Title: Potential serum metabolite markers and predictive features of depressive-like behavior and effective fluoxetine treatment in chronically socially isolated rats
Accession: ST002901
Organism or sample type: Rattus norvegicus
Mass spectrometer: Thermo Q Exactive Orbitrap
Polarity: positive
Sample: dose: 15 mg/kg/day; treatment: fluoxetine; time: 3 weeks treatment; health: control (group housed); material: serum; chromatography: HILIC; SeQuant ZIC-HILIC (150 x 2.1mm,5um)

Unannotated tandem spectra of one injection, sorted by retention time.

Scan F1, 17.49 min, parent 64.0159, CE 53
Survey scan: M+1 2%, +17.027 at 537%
57.6774,937|64.0187,999

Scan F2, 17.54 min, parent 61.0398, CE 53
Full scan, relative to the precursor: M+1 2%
61.0401,999|61.0847,16

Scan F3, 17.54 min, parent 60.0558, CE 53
60.0448,165|60.0561,999|60.0812,211

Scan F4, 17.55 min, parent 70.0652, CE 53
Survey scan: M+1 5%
62.2534,16|70.0654,999

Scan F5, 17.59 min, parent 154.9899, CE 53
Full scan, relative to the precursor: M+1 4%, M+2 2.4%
59.8876,250|72.9373,391|90.0948,999|111.0923,420|114.0920,433

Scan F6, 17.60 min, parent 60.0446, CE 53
60.0448,150|60.0561,999|60.0812,202

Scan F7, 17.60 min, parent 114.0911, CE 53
86.0717,373|114.0918,999

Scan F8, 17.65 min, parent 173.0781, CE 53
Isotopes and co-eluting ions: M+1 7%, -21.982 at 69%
56.0197,195|86.0967,999|91.9508,206|173.0788,263

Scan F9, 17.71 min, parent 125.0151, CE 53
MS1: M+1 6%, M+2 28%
69.0449,231|84.0811,250|89.0388,374|99.0000,208|125.0153,999

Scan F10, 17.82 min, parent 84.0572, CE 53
50.4663,79|56.0500,999|59.6909,80|70.4165,82

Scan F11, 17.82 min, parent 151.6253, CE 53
58.0656,999|59.0733,455|62.1766,107|67.3820,129|90.2876,144|94.7209,134|100.4458,131|151.6261,214

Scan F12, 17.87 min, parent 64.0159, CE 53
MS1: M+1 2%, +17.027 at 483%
64.0186,999

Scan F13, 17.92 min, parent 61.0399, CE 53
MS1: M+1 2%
61.0401,999|61.0845,29

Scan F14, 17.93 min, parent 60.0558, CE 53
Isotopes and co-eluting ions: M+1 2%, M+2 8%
60.0448,180|60.0561,999|60.0812,199

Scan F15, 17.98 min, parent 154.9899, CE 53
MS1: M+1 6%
51.9746,380|72.9373,621|82.9996,434|90.0948,999|111.0919,627|114.0922,550|145.0459,460

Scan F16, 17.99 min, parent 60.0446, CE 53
60.0448,153|60.0561,999|60.0812,194

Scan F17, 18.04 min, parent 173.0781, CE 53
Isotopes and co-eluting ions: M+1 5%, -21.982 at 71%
78.8974,256|86.0967,999|147.1497,265|173.0791,387

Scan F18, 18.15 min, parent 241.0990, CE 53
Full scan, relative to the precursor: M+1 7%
91.9500,96|127.0128,866|128.0162,999|154.0723,119|166.0322,100|223.0890,273|241.1008,275

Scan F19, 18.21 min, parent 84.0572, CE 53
54.0857,86|55.0548,135|56.0500,999|59.9538,117

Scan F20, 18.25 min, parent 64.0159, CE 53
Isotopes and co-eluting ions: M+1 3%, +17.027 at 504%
58.3836,883|61.4661,999

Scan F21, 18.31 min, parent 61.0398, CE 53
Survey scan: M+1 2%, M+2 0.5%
61.0401,999|61.0845,15

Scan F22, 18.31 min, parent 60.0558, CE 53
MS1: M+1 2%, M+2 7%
60.0448,179|60.0561,999|60.0812,208

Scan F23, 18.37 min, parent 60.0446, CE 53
60.0448,171|60.0561,999|60.0812,220

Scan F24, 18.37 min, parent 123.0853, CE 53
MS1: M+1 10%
77.0915,279|80.0496,561|96.0448,999|97.0782,269

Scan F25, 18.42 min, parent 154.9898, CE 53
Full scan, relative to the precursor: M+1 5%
52.0436,452|72.9371,999|97.0346,506|111.0924,626|115.1275,529

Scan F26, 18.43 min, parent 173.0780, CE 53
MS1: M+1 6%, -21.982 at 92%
56.2442,296|59.2333,252|72.4576,252|86.0967,999|170.8851,290|173.0787,332

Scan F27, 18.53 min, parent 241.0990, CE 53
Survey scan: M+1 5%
89.0391,99|127.0125,966|128.0160,999|129.0653,215|154.0740,136|216.1021,101|241.1001,220

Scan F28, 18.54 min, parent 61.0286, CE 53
61.0401,999|61.0845,13

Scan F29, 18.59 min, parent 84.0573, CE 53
56.0500,999|74.0967,109

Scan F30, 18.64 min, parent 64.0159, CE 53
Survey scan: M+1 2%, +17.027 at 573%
51.8687,999
